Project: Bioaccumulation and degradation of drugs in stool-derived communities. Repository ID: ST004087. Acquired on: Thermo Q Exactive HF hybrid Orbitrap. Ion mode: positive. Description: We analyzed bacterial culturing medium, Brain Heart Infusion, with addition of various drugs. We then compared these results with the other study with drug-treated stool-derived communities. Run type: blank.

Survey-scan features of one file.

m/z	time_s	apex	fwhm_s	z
319.074	48	2.5e5	5	-
340.075	48	2.5e5	7	-
260.125	48	2.1e5	5	-
424.978	48	1.4e5	7	-
316.019	48	1.3e5	6	-
212.118	48	1.2e5	12	-
348.030	48	1.1e5	7	-
341.079	48	1.0e5	2	-
195.138	48	7.0e4	3	-
307.004	49	3.1e5	7	-
250.129	49	2.1e5	3	-
329.176	49	1.8e5	2	-
640.966	49	1.5e5	4	-
385.074	49	1.3e5	5	-
452.934	49	1.3e5	7	-
170.096	49	1.1e5	18	-
127.087	49	9.8e4	8	-
277.191	49	9.5e4	3	-
167.082	49	9.3e4	14	-
140.991	49	9.1e4	12	-
68.994	49	7.4e4	7	-
224.996	49	7.1e4	3	-
197.167	49	7.1e4	5	-
288.290	49	2.1e5	5	-
183.028	49	1.9e5	3	-
168.123	49	1.1e5	9	-
182.962	49	9.1e4	22	-
155.118	49	7.9e4	5	-
117.074	49	7.3e4	7	-
89.071	49	7.1e4	3	-
203.139	49	7.1e4	3	-
340.239	50	6.6e5	3	1
98.072	50	2.5e5	14	-
227.128	50	8.3e4	3	-
143.962	50	6.7e4	12	-
124.076	50	3.2e5	8	-
274.274	50	3.2e5	11	-
231.170	50	1.1e5	10	-
708.511	50	9.8e4	4	-
196.155	50	6.0e4	6	-
216.095	50	1.3e5	22	-
115.095	50	1.2e5	41	-
109.101	50	1.1e5	13	-
214.032	50	1.1e5	29	-
163.965	50	7.6e4	3	-
73.065	50	6.9e4	5	-
103.131	51	7.4e5	29	-
110.522	51	5.5e5	7	-
139.050	51	1.2e5	15	-
464.723	51	1.0e5	9	-
154.123	51	9.9e4	29	-
235.119	51	8.4e4	35	-
167.107	51	5.0e4	5	-
219.174	51	2.8e5	7	-
359.910	51	1.4e5	4	-
387.941	51	1.3e5	12	-
455.806	51	9.6e4	3	-
95.061	51	9.4e4	19	-
137.999	51	7.8e4	8	-
98.962	51	7.6e4	19	-
82.228	51	6.6e4	8	-
142.959	52	2.9e5	5	-
214.145	52	1.1e5	14	-
336.311	52	9.6e4	53	-
357.823	52	9.6e4	11	-
228.233	52	7.7e4	3	-
133.032	52	7.6e4	17	-
208.181	52	7.4e4	4	-
403.829	52	6.6e4	4	-
124.112	52	6.1e4	2	-
137.071	52	5.5e4	4	-
505.749	52	1.8e5	6	-
98.060	52	1.5e5	65	-
255.006	52	1.5e5	4	-
318.793	52	1.2e5	8	-
231.123	52	1.1e5	12	-
331.896	52	1.0e5	8	-
409.820	52	9.8e4	22	-
366.798	52	8.0e4	11	-
195.138	52	6.8e4	5	-
132.130	52	6.5e4	4	-
355.876	53	3.1e5	32	-
178.123	53	1.5e5	6	-
180.102	53	1.4e5	4	-
152.107	53	1.3e5	4	-
182.970	53	1.2e5	6	-
304.892	53	1.2e5	22	-
120.056	53	1.0e5	77	-
395.796	53	9.9e4	27	-
201.999	53	8.9e4	10	-
87.092	53	7.2e4	8	-
231.143	53	7.2e4	2	-
377.829	53	8.8e4	8	-
105.070	53	8.5e4	10	-
170.961	53	7.3e4	3	-
171.138	53	7.2e4	4	-
239.149	53	7.1e4	10	-
478.823	53	1.3e5	20	-
246.243	53	1.0e5	6	-
311.033	53	9.9e4	6	-
664.457	53	8.6e4	44	-
358.963	53	8.1e4	6	-
327.882	53	7.2e4	3	-
353.881	53	5.3e4	5	-
113.060	53	4.9e4	2	-
196.180	54	1.5e5	8	-
81.045	54	7.8e4	4	-
132.074	54	5.5e4	3	-
99.014	54	1.8e5	11	-
140.107	54	9.7e4	22	-
218.981	54	7.0e4	6	-
332.233	54	5.5e4	2	-
220.170	55	1.2e5	20	-
224.128	55	1.1e5	5	-
202.159	55	9.9e4	7	-
235.154	55	7.7e4	8	-
318.908	55	6.0e4	5	-
282.279	55	5.8e4	4	-
184.989	55	1.6e5	7	-
168.066	55	1.4e5	14	-
437.796	55	1.4e5	17	-
263.058	55	9.5e4	32	-
330.931	55	7.4e4	23	-
268.104	55	6.9e4	5	-
159.157	55	6.6e4	5	-
116.972	55	4.7e4	3	-
183.985	55	3.0e5	6	-
214.078	55	1.3e5	2	-
197.167	55	8.4e4	5	-
145.979	55	8.1e4	15	-
93.074	55	7.8e4	6	-
397.793	55	7.1e4	6	-
280.163	55	5.8e4	7	-
429.406	55	5.7e4	5	-
141.066	55	5.6e4	9	-
449.814	55	5.1e4	4	-
199.996	56	1.2e5	10	-
155.082	56	8.4e4	24	-
101.108	56	7.7e4	5	-
251.128	56	5.9e4	4	-
230.085	56	5.8e4	3	-
80.021	56	5.6e4	4	-
272.150	56	5.4e4	3	-
182.941	56	1.8e5	6	-
371.316	56	1.1e5	19	-
190.967	56	7.4e4	6	-
155.118	56	7.2e4	9	-
465.791	56	6.2e4	3	-
101.079	57	1.1e5	17	-
163.098	57	6.2e4	3	-
241.002	57	4.9e4	4	-
160.965	57	4.6e5	60	-
183.032	57	1.6e5	14	-
178.975	57	1.5e5	9	-
214.149	57	1.0e5	14	-
193.959	57	8.3e4	7	-
158.972	57	7.3e4	9	-
271.167	57	6.1e4	5	-
282.911	57	5.7e4	3	-
192.138	58	2.4e5	41	-
196.220	58	9.4e4	9	-
196.180	58	1.6e5	10	-
333.931	58	1.0e5	4	-
158.097	58	8.8e4	12	-
117.074	58	7.3e4	7	-
164.107	58	7.0e4	5	-
172.097	58	5.7e4	3	-
82.066	58	5.2e4	2	-
314.850	58	1.2e5	20	-
196.156	58	1.1e5	7	-
81.045	58	6.3e4	10	-
536.166	59	9.4e4	15	-
112.051	59	6.2e4	3	-
208.181	59	6.2e4	4	-
295.871	59	5.5e4	12	-
326.254	59	5.3e4	2	-
267.172	59	8.9e4	14	-
98.985	59	8.2e4	45	-
126.077	59	6.8e4	7	-
183.010	59	6.4e4	10	-
101.108	59	6.1e4	7	-
165.091	59	4.7e4	3	-
102.131	60	1.8e5	3	-
255.006	60	1.6e5	5	-
144.985	60	9.2e4	3	-
218.212	60	9.2e4	5	-
216.138	60	9.0e4	8	-
69.045	60	5.6e4	4	-
565.567	60	3.7e5	74	-
310.222	60	7.0e4	12	-
709.515	60	5.9e4	3	-
359.910	60	1.6e5	5	-
313.929	60	1.3e5	15	-
209.154	60	8.5e4	8	-
102.124	60	7.3e4	8	-
139.087	60	6.8e4	5	-
153.091	60	6.2e4	3	-
134.106	60	4.9e4	4	-
111.020	61	5.6e5	14	-
316.891	61	8.5e4	21	-
